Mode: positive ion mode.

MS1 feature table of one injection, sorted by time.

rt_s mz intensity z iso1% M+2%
829 241.887 2.2e1 - - -
829 747.407 2.1e1 - - -
829 457.234 1.9e1 - - -
830 263.239 4.3e1 - - -
830 491.167 3.5e1 - - -
830 742.471 2.7e1 - - -
831 112.518 3.2e1 - - -
831 115.967 2.4e1 - - -
831 422.379 1.8e1 - - -
831 408.364 3.0e1 - - -
831 599.413 1.8e1 - - -
832 186.981 3.4e1 - - -
832 563.396 2.8e1 - - -
832 113.964 1.7e1 - - -
834 143.961 6.2e1 - - -
834 452.397 3.1e1 - - -
834 245.878 1.4e1 - - -
835 184.984 6.9e1 - - -
835 223.988 2.3e1 - - -
835 158.965 1.9e1 - - -
836 112.516 3.6e1 - - -
836 110.018 2.4e1 - - -
836 142.992 2.0e1 - - -
836 145.957 2.7e1 - - -
837 457.228 2.2e1 - - -
837 614.472 1.3e1 - - -
839 113.013 2.4e1 - - -
840 113.015 3.5e1 - - -
840 165.986 2.2e1 - - -
840 615.402 2.2e1 - - -
841 417.238 5.9e1 - - -
841 600.412 3.9e1 - - -
841 115.965 3.0e1 - - -
841 139.988 7.6e1 - - -
841 241.888 2.1e1 - - -
841 137.969 1.4e1 - - -
842 117.959 1.6e1 - - -
843 617.407 3.5e1 1 43 -
843 633.413 2.8e1 - - -
843 184.988 6.8e1 - - -
843 311.259 2.3e1 - - -
844 141.983 4.6e1 - - -
844 243.886 4.4e1 - - -
844 284.909 2.1e1 - - -
844 550.384 1.7e1 - - -
844 790.577 1.6e1 - - -
844 336.307 1.4e1 - - -
845 140.994 4.6e1 - - -
846 355.284 5.6e1 - - -
846 145.954 2.4e1 - - -
847 142.989 2.2e1 - - -
847 112.518 3.5e1 - - -
848 338.270 2.3e1 - - -
848 195.140 1.4e1 - - -
849 235.173 3.0e1 - - -
849 689.432 2.2e1 - - -
849 466.415 1.6e1 - - -
849 374.307 5.3e1 - - -
849 397.369 2.9e1 - - -
850 333.151 6.8e1 1 25 -
850 610.365 4.5e1 - - -
850 243.212 3.8e1 - - -
850 101.072 2.7e1 - - -
850 284.912 1.8e1 - - -
850 195.143 2.4e1 - - -
850 165.989 1.4e1 - - -
851 309.100 3.2e1 - - -
851 227.050 1.9e1 - - -
851 334.150 1.6e1 - - -
851 109.101 2.6e1 - - -
851 619.433 1.4e1 - - -
852 443.325 1.6e1 - - -
852 1046.604 4.8e1 1 101 46
852 435.075 2.0e1 - - -
852 642.514 1.4e1 - - -
853 806.388 4.2e1 - - -
854 867.302 3.4e1 - - -
854 101.069 2.0e1 - - -
854 551.417 4.2e1 - - -
854 386.184 3.3e1 - - -
855 273.081 4.9e1 - - -
855 815.383 5.3e1 - - -
855 764.382 4.8e1 - - -
855 694.452 4.4e1 - - -
855 811.516 4.0e1 - - -
855 768.378 3.4e1 - - -
855 182.968 2.7e1 - - -
855 272.083 1.5e1 - - -
856 749.417 6.0e1 1 39 -
856 767.386 5.4e1 - - -
856 487.343 3.0e1 - - -
856 489.355 2.3e1 - - -
856 754.502 1.7e1 - - -
856 743.505 7.4e1 - - -
856 1095.150 3.1e1 2 106 -
856 869.302 2.6e1 - - -
857 767.376 6.2e1 - - -
857 765.383 3.5e1 - - -
857 182.963 3.3e1 - - -
857 513.392 3.2e1 1 42 -
857 587.333 2.7e1 - - -
857 526.426 2.1e1 - - -
857 691.393 1.7e1 - - -
857 614.485 1.6e1 - - -
857 726.402 1.6e1 - - -
857 143.963 4.7e1 - - -
857 626.329 3.4e1 - - -
857 650.398 3.2e1 1 43 -
857 817.394 1.8e1 - - -
858 626.317 3.6e1 - - -
858 769.384 3.1e1 - - -
858 816.369 2.4e1 - - -
858 245.228 2.3e1 - - -
858 142.990 1.9e1 - - -
858 352.315 6.3e1 - - -
858 433.238 5.6e1 - - -
858 673.419 5.0e1 1 40 -
858 582.393 3.0e1 - - -
858 1193.732 3.0e1 1 53 -
858 575.397 2.1e1 - - -
858 482.404 1.8e1 - - -
859 263.237 7.1e1 - - -
859 184.986 6.2e1 - - -
859 649.400 4.7e1 - - -
859 383.253 6.3e1 - - -
859 625.322 5.7e1 - - -
859 487.353 3.3e1 - - -
859 279.234 2.6e1 - - -
859 291.195 1.8e1 - - -
860 355.282 5.1e1 - - -
860 768.382 3.0e1 - - -
860 632.407 2.1e1 - - -
860 583.408 6.6e1 - - -
860 597.396 4.5e1 - - -
860 582.402 4.2e1 - - -
860 317.212 3.5e1 - - -
860 381.248 1.4e1 - - -
862 290.610 3.0e1 - - -
862 542.190 2.3e1 - - -
862 502.222 1.5e1 - - -
862 382.252 1.9e1 - - -
863 184.989 6.1e1 - - -
863 467.267 3.4e1 - - -
863 272.091 1.8e1 - - -
864 271.595 2.0e1 - - -
865 140.996 3.9e1 - - -
865 685.117 2.6e1 - - -
865 452.381 2.0e1 - - -
865 917.529 1.4e1 - - -
865 186.980 2.9e1 - - -
865 947.511 2.5e1 - - -
865 145.952 1.8e1 - - -
866 312.264 6.1e1 - - -
866 506.255 4.7e1 - - -
866 947.524 3.4e1 - - -
866 538.181 1.9e1 - - -
866 634.400 1.5e1 - - -
867 243.884 4.1e1 - - -
867 142.993 1.6e1 - - -
867 378.348 2.2e1 - - -
867 507.270 2.0e1 - - -
867 617.402 2.0e1 - - -
867 1025.455 1.9e1 - - -
868 537.187 4.1e1 - - -
868 512.234 3.0e1 - - -
868 271.600 2.4e1 - - -
868 1503.701 1.7e1 - - -
868 1021.439 7.5e1 - - -
868 270.595 6.0e1 - - -
868 514.317 1.8e1 - - -
869 568.594 1.7e1 - - -
869 526.421 1.6e1 - - -
870 493.214 2.0e1 - - -
870 528.325 3.9e1 - - -
870 540.678 1.6e1 - - -
871 511.727 2.9e1 - - -
871 613.217 2.1e1 - - -
871 567.149 1.5e1 - - -
871 397.383 1.5e1 - - -
871 110.016 1.5e1 - - -
871 578.182 3.3e1 - - -
871 988.495 2.9e1 - - -
871 269.092 2.3e1 - - -
872 352.322 5.4e1 - - -
872 367.185 2.7e1 - - -
872 1121.398 1.4e1 - - -
872 140.997 3.8e1 - - -
872 685.113 2.9e1 - - -
872 687.107 2.1e1 - - -
872 1019.432 2.0e1 - - -
872 780.320 1.8e1 - - -
872 494.458 1.7e1 - - -
872 594.594 1.5e1 - - -
873 511.222 6.5e1 - - -
873 763.456 4.9e1 - - -
873 143.960 4.8e1 - - -
873 686.126 2.3e1 - - -
873 781.293 1.5e1 - - -
873 543.185 2.5e1 - - -
874 538.187 3.0e1 - - -
